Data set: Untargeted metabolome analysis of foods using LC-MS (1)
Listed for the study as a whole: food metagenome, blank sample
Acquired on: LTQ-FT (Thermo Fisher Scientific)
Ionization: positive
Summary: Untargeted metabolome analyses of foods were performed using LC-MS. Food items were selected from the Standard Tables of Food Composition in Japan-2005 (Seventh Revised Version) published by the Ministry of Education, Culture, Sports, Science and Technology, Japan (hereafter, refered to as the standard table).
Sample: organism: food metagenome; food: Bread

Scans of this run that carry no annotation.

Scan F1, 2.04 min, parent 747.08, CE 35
<productMz>424.372 431.818</productMz>
<I>100 69</I>

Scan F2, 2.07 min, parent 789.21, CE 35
<productMz>295.888</productMz>
<I>100</I>

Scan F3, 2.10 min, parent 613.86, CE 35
<productMz>462.578</productMz>
<I>100</I>

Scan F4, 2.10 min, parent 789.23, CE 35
<productMz>739.841</productMz>
<I>100</I>

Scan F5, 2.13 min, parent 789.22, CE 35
<productMz>483.587 611.215</productMz>
<I>25 100</I>

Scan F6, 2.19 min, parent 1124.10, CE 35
<productMz>676.174</productMz>
<I>100</I>

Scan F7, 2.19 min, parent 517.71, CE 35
<productMz>436.169 439.390</productMz>
<I>100 38</I>

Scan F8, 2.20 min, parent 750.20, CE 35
<productMz>338.658 374.892 490.759 596.804 614.068 694.710</productMz>
<I>100 61 52 32 40 74</I>

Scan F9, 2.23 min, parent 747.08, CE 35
<productMz>443.441 711.762</productMz>
<I>23 100</I>

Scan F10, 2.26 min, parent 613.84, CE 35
<productMz>350.836 429.042</productMz>
<I>91 100</I>

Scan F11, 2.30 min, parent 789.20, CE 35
<productMz>437.680 484.571</productMz>
<I>43 100</I>

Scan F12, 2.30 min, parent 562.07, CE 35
<productMz>276.774 363.572 462.126</productMz>
<I>100 65 76</I>

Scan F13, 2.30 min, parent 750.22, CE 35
<productMz>221.421 359.992 548.749 579.303</productMz>
<I>100 17 31 17</I>

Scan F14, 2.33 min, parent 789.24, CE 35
<productMz>524.333 581.937</productMz>
<I>100 49</I>

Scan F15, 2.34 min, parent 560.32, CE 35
<productMz>275.078 286.197</productMz>
<I>58 100</I>

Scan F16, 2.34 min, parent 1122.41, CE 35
<productMz>312.796 626.685</productMz>
<I>49 100</I>

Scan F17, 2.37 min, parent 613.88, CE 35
<productMz>193.231</productMz>
<I>100</I>

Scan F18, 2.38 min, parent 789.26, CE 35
<productMz>436.043 626.267</productMz>
<I>100 93</I>

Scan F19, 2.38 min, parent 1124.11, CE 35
<productMz>427.111 733.523</productMz>
<I>100 83</I>

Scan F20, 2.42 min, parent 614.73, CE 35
<productMz>261.685 443.189</productMz>
<I>100 18</I>

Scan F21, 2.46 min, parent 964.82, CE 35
<productMz>283.749 460.111</productMz>
<I>100 68</I>

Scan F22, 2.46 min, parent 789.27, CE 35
<productMz>464.640</productMz>
<I>100</I>

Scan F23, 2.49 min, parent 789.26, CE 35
<productMz>437.024 492.045</productMz>
<I>82 100</I>

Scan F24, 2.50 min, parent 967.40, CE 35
<productMz>452.145</productMz>
<I>100</I>

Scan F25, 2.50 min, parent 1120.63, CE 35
<productMz>881.130 947.432</productMz>
<I>60 100</I>

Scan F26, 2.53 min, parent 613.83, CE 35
<productMz>183.331</productMz>
<I>100</I>

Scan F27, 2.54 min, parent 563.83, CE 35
<productMz>308.084 349.935</productMz>
<I>63 100</I>

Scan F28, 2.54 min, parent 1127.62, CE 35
<productMz>782.403</productMz>
<I>100</I>

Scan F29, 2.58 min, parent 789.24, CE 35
<productMz>233.756</productMz>
<I>100</I>

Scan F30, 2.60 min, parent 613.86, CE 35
<productMz>452.049</productMz>
<I>100</I>

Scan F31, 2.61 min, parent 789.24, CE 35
<productMz>553.735 713.147</productMz>
<I>100 79</I>

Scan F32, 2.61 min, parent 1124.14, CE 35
<productMz>759.846 784.650</productMz>
<I>100 40</I>

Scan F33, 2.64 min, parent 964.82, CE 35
<productMz>325.862 332.538 707.874</productMz>
<I>100 28 47</I>

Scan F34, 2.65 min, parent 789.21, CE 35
<productMz>316.062 700.236</productMz>
<I>100 94</I>

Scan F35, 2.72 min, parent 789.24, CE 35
<productMz>230.278 295.337</productMz>
<I>44 100</I>

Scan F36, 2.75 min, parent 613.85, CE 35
<productMz>488.666</productMz>
<I>100</I>

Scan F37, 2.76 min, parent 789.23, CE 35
<productMz>431.042</productMz>
<I>100</I>

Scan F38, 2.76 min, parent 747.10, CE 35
<productMz>207.815 568.047</productMz>
<I>100 30</I>

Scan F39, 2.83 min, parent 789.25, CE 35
<productMz>368.647 389.704 719.828</productMz>
<I>100 44 92</I>

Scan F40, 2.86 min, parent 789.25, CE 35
<productMz>301.163</productMz>
<I>100</I>

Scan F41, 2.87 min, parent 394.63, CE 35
<productMz>339.422</productMz>
<I>100</I>

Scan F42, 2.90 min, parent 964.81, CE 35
<productMz>355.026 423.793 933.222</productMz>
<I>100 95 27</I>

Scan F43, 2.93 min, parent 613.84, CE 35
<productMz>364.934</productMz>
<I>100</I>

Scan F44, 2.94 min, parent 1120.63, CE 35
<productMz>319.661 789.528 829.129 957.909</productMz>
<I>69 23 27 100</I>

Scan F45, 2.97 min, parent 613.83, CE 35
<productMz>297.182</productMz>
<I>100</I>

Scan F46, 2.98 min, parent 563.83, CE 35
<productMz>208.808 222.946 322.522 554.062</productMz>
<I>90 69 90 100</I>

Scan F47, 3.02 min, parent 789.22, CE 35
<productMz>620.512 626.450</productMz>
<I>74 100</I>

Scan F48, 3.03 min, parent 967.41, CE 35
<productMz>382.313 554.305 610.434</productMz>
<I>82 45 100</I>

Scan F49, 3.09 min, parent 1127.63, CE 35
<productMz>364.057 396.051</productMz>
<I>61 100</I>

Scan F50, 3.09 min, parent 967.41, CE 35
<productMz>627.317 851.169</productMz>
<I>66 100</I>

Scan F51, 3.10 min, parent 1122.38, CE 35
<productMz>567.584</productMz>
<I>100</I>
